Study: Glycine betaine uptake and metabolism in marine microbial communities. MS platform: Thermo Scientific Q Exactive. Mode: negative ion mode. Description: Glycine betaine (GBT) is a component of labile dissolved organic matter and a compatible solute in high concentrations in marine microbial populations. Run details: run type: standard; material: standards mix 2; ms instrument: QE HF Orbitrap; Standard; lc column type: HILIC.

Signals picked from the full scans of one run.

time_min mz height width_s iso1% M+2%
8.18 194.905 3.8e5 26 - -
8.18 129.091 1.8e5 10 - -
8.20 60.869 5.6e5 8 - -
8.20 60.957 2.3e5 6 - -
8.20 80.011 1.9e5 61 - -
8.21 172.957 2.9e5 27 - -
8.21 188.093 1.1e5 7 - -
8.21 140.965 8.6e4 16 - -
8.23 61.036 2.7e5 39 - -
8.23 214.080 1.3e5 10 - -
8.24 61.004 4.6e5 5 - -
8.24 61.027 3.1e5 36 - -
8.24 72.008 1.2e5 7 - -
8.26 95.024 1.3e5 8 - -
8.28 68.013 1.9e5 12 - -
8.29 163.062 1.7e5 14 - -
8.29 131.035 1.6e5 13 - -
8.29 150.066 1.5e5 9 - -
8.29 180.957 1.2e5 11 - -
8.29 175.061 9.8e4 12 - -
8.31 117.928 1.8e5 114 - -
8.32 162.959 1.8e5 11 - -
8.32 188.939 1.4e5 7 - -
8.32 228.932 1.3e5 19 - -
8.34 115.039 1.8e5 35 - -
8.34 60.974 1.6e5 28 - -
8.34 80.916 1.1e5 5 - -
8.34 141.001 1.0e5 13 - -
8.36 60.870 6.8e5 12 - -
8.36 130.040 2.0e5 20 - -
8.36 133.051 1.2e5 13 - -
8.37 289.093 2.1e5 22 - -
8.37 100.003 1.8e5 21 - -
8.37 72.008 1.1e5 4 - -
8.40 246.930 9.4e4 10 - -
8.42 233.103 3.4e5 13 - -
8.42 560.876 1.5e5 79 - -
8.42 87.019 1.3e5 19 - -
8.45 96.959 1.7e5 31 - -
8.48 304.053 1.8e5 14 - -
8.50 264.060 3.1e5 18 - -
8.50 60.957 3.0e5 31 - -
8.50 92.049 1.4e5 48 - -
8.52 60.870 6.1e5 9 - -
8.55 119.034 4.2e5 15 - -
8.55 128.034 1.2e5 5 - -
8.55 105.935 8.7e4 11 - -
8.56 125.035 1.0e5 15 - -
8.56 283.637 8.0e4 7 - -
8.58 110.035 4.0e5 15 - -
8.58 68.013 2.8e5 23 - -
8.58 111.055 1.9e5 20 - -
8.58 220.082 1.2e5 14 - -
8.59 136.051 2.6e5 12 - -
8.59 227.871 1.6e5 8 - -
8.59 142.050 1.3e5 28 - -
8.61 214.081 2.0e5 15 - -
8.62 185.045 1.4e5 31 - -
8.64 72.008 1.4e5 14 - -
8.65 367.172 8.4e5 26 - -
8.65 132.056 7.1e5 4 - -
8.65 82.029 4.3e5 8 - -
8.65 145.051 3.9e5 10 - -
8.65 100.039 3.6e5 54 - -
8.65 92.024 3.4e5 5 - -
8.65 120.056 3.2e5 6 - -
8.65 150.066 3.0e5 4 - -
8.65 171.067 2.8e5 6 - -
8.65 148.051 2.4e5 5 - -
8.65 133.051 2.4e5 6 - -
8.65 95.024 2.3e5 5 - -
8.65 134.035 2.2e5 36 - -
8.65 107.024 2.1e5 19 - -
8.65 163.062 1.9e5 9 - -
8.65 114.019 1.8e5 39 - -
8.65 186.078 1.8e5 6 - -
8.65 122.035 1.7e5 5 - -
8.65 147.067 1.4e5 10 - -
8.67 287.077 1.1e5 15 - -
8.72 60.980 3.3e5 13 - -
8.72 61.027 2.9e5 18 - -
8.72 61.005 2.8e5 13 - -
8.72 133.015 2.6e5 10 - -
8.73 114.935 4.5e5 21 - -
8.73 172.023 2.6e5 13 - -
8.73 284.082 1.5e5 16 - -
8.78 117.055 1.7e5 22 - -
8.79 220.083 8.6e4 5 - -
8.79 208.061 6.6e4 8 - -
8.81 302.007 1.2e5 29 - -
8.81 154.947 8.7e4 5 - -
8.82 60.870 5.3e5 16 - -
8.84 256.059 4.5e5 71 - -
8.85 88.003 1.6e5 45 - -
8.85 95.024 1.4e5 8 - -
8.88 115.003 4.0e5 19 - -
8.88 163.062 1.6e5 15 - -
8.88 128.034 1.1e5 18 - -
8.90 230.103 6.3e5 11 - -
8.90 186.113 4.9e5 14 - -
